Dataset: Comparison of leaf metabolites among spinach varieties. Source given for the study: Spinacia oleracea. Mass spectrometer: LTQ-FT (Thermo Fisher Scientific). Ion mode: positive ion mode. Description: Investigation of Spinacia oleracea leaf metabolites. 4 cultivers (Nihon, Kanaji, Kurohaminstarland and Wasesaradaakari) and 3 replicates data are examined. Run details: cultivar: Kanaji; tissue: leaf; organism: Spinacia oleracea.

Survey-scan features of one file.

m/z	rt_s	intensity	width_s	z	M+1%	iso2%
684.254	393	2.4e4	14	-	-	-
523.186	394	3.1e4	18	-	-	-
222.097	396	2.1e4	12	-	-	-
490.176	398	2.9e4	21	-	-	-
885.248	398	2.9e4	12	-	-	-
360.142	398	2.1e4	19	-	-	-
376.029	398	1.1e4	13	-	-	-
263.016	400	3.4e4	8	-	-	-
249.206	400	2.7e4	15	-	-	-
783.216	400	2.3e4	15	-	-	-
1227.361	400	2.2e4	10	-	-	-
864.318	400	2.2e4	12	-	-	-
190.540	400	8.9e3	10	-	-	-
704.212	403	2.5e4	12	-	-	-
493.116	404	3.3e4	13	-	-	-
489.192	404	1.5e4	14	-	-	-
702.239	404	1.3e4	13	-	-	-
723.209	404	1.3e4	12	-	-	-
495.114	406	3.3e4	13	-	-	-
346.161	406	2.8e4	9	-	-	-
723.166	406	1.8e4	17	-	-	-
242.087	408	3.9e4	12	-	-	-
266.232	408	1.6e4	15	-	-	-
249.206	410	2.8e4	12	-	-	-
394.338	413	2.4e4	31	-	-	-
366.284	418	3.8e4	15	-	-	-
242.990	421	4.6e4	5	-	-	-
322.113	423	4.6e4	11	-	-	-
237.060	423	4.1e4	13	-	-	-
377.041	425	2.6e4	52	-	-	-
394.330	425	2.3e4	30	-	-	-
222.061	426	4.1e4	11	-	-	-
495.114	426	3.4e4	16	-	-	-
360.174	426	7.5e3	13	-	-	-
723.194	431	3.4e4	20	-	-	-
702.265	431	3.0e4	22	-	-	-
493.116	431	2.7e4	16	-	-	-
266.232	431	2.1e4	8	-	-	-
230.990	434	4.4e4	7	-	-	-
394.322	434	1.6e4	10	-	-	-
378.026	434	1.4e4	220	-	-	-
380.032	436	3.6e4	13	-	-	-
383.077	436	8.8e3	21	-	-	-
191.085	438	2.5e4	8	-	-	-
573.106	442	4.2e4	23	-	-	-
150.059	442	1.3e4	17	-	-	-
150.057	442	1.3e4	16	-	-	-
609.259	442	1.2e4	41	-	-	-
810.397	442	1.1e4	48	-	-	-
191.085	444	4.0e4	6	-	-	-
402.087	444	3.5e4	7	-	-	-
266.232	445	2.8e4	27	-	-	-
115.086	447	1.1e4	6	-	-	-
801.307	448	1.3e4	22	-	-	-
500.048	450	3.9e4	19	-	-	-
575.092	450	2.0e4	14	-	-	-
380.032	452	3.7e4	14	-	-	-
807.060	452	3.2e4	23	-	-	-
599.057	452	3.2e4	19	-	-	-
249.206	452	2.5e4	8	-	-	-
596.061	452	2.2e4	11	-	-	-
744.201	452	1.1e4	16	-	-	-
394.325	453	1.1e4	29	-	-	-
115.086	453	1.1e4	8	-	-	-
906.928	456	1.3e4	25	-	-	-
204.086	456	1.1e4	19	-	-	-
360.142	456	9.3e3	13	-	-	-
615.034	458	4.5e4	29	-	-	-
404.034	458	3.6e4	23	-	-	-
479.079	458	2.0e4	21	-	-	-
249.206	458	2.0e4	10	-	-	-
765.122	458	1.7e4	39	-	-	-
236.183	458	1.6e4	18	-	-	-
811.915	458	1.2e4	22	-	-	-
308.021	459	2.7e4	13	-	-	-
379.038	461	2.0e4	49	-	-	-
438.980	461	1.4e4	21	-	-	-
168.065	461	8.4e3	19	-	-	-
230.992	463	1.3e4	27	-	-	-
616.038	465	1.3e4	17	-	-	-
377.041	466	2.8e4	30	-	-	-
361.153	466	1.6e4	46	-	-	-
198.185	466	1.2e4	36	-	-	-
360.154	466	9.1e3	14	-	-	-
266.232	469	2.6e4	21	-	-	-
376.029	469	1.4e4	186	-	-	-
159.113	471	1.3e4	18	-	-	-
210.061	474	4.5e4	11	-	-	-
609.260	474	1.1e4	77	-	-	-
383.065	474	9.9e3	11	-	-	-
266.232	475	3.8e4	22	-	-	-
249.206	475	2.2e4	23	-	-	-
382.082	475	9.6e3	25	-	-	-
188.019	477	6.9e3	21	-	-	-
210.061	480	4.0e4	23	-	-	-
377.041	483	2.4e4	9	-	-	-
143.117	483	5.9e3	14	-	-	-
402.088	485	9.9e3	17	-	-	-
1102.697	486	1.4e4	60	-	-	-
377.041	489	2.5e4	25	-	-	-
376.045	489	3.7e3	13	-	-	-
159.112	493	1.3e4	18	-	-	-
143.118	493	6.0e3	20	-	-	-
540.946	494	1.5e4	86	-	-	-
552.176	494	1.2e4	26	-	-	-
381.071	494	3.6e3	15	-	-	-
235.182	499	9.0e3	13	-	-	-
195.087	499	8.4e3	28	-	-	-
188.019	501	6.9e3	12	-	-	-
810.899	503	1.4e4	32	-	-	-
493.116	504	2.4e4	120	-	-	-
159.113	506	1.9e4	27	-	-	-
1495.712	506	1.1e4	86	-	-	-
379.038	508	1.9e4	55	-	-	-
204.086	508	1.3e4	16	-	-	-
495.113	511	2.3e4	51	-	-	-
540.611	511	2.1e4	89	-	-	-
236.184	511	1.6e4	47	-	-	-
460.202	511	1.1e4	24	-	-	-
352.259	511	8.3e3	36	-	-	-
304.640	513	7.8e3	25	-	-	-
188.019	513	5.8e3	30	-	-	-
207.159	515	6.5e3	18	-	-	-
1103.703	515	5.6e3	21	-	-	-
391.284	517	1.4e4	81	-	-	-
143.118	517	7.0e3	32	-	-	-
381.079	520	2.0e4	30	-	-	-
210.061	520	1.6e4	9	-	-	-
198.185	520	1.1e4	46	-	-	-
235.165	522	4.5e3	28	-	-	-
308.091	525	2.3e4	12	-	-	-
811.918	525	1.9e4	95	-	-	-
810.398	525	1.3e4	50	-	-	-
324.207	525	1.0e4	42	-	-	-
610.210	525	7.3e3	26	-	-	-
492.174	525	6.9e3	12	-	-	-
377.041	527	2.6e4	14	-	-	-
294.264	527	1.3e4	26	-	-	-
204.086	527	7.9e3	14	-	-	-
150.058	527	7.1e3	34	-	-	-
810.433	527	6.2e3	19	-	-	-
380.023	527	5.8e3	33	-	-	-
266.232	529	3.8e4	12	-	-	-
224.185	529	1.2e4	22	-	-	-
394.338	529	9.0e3	38	-	-	-
1119.723	531	1.5e4	59	-	-	-
143.118	533	7.6e3	17	-	-	-
235.169	533	3.3e3	19	-	-	-
810.933	534	6.1e3	26	-	-	-
376.091	534	3.3e3	16	-	-	-
379.038	536	2.0e4	17	-	-	-
378.042	536	4.6e3	37	-	-	-
391.284	539	1.2e4	15	-	-	-
612.207	539	1.0e4	33	-	-	-
168.065	541	9.7e3	28	-	-	-
182.080	541	7.9e3	20	-	-	-
198.185	543	1.1e4	27	-	-	-
188.019	543	7.0e3	10	-	-	-
267.235	543	4.1e3	11	-	-	-
294.264	544	1.3e4	10	-	-	-
235.182	546	6.7e3	22	-	-	-
812.417	546	5.9e3	30	-	-	-
360.150	548	3.3e4	42	-	-	-
223.107	548	1.3e4	13	-	-	-
381.079	548	1.2e4	8	-	-	-
1140.652	548	7.0e3	15	-	-	-
168.065	548	5.9e3	20	-	-	-
266.232	550	4.0e4	54	-	-	-
524.197	550	1.8e4	52	-	-	-
218.066	550	8.2e3	29	-	-	-
382.029	550	7.3e3	63	-	-	-
195.087	550	7.0e3	27	-	-	-
609.263	552	1.1e4	77	-	-	-
143.118	552	6.9e3	25	-	-	-
177.039	554	6.8e3	25	-	-	-
252.217	554	5.0e3	33	-	-	-
391.284	556	1.1e4	18	-	-	-
497.110	556	8.7e3	75	-	-	-
304.637	558	3.4e3	20	-	-	-
377.041	560	2.6e4	44	-	-	-
249.206	560	2.1e4	33	-	-	-
182.081	560	1.9e4	25	-	-	-
218.066	560	1.2e4	10	-	-	-
224.185	560	1.2e4	54	-	-	-
380.023	560	5.1e3	34	-	-	-
811.381	561	6.9e3	41	-	-	-
188.019	561	5.2e3	43	-	-	-
540.946	566	1.2e4	12	-	-	-
204.086	566	1.1e4	33	-	-	-
496.116	566	6.6e3	34	-	-	-
379.038	568	1.8e4	27	-	-	-
182.081	568	1.6e4	7	-	-	-
497.110	568	6.9e3	24	-	-	-
380.032	571	4.2e4	121	-	-	-
168.065	571	6.6e3	34	-	-	-
818.913	571	5.9e3	21	-	-	-
1120.726	571	5.5e3	34	-	-	-
379.038	575	1.8e4	22	-	-	-
1139.649	575	8.6e3	43	-	-	-
189.017	575	4.7e3	12	-	-	-
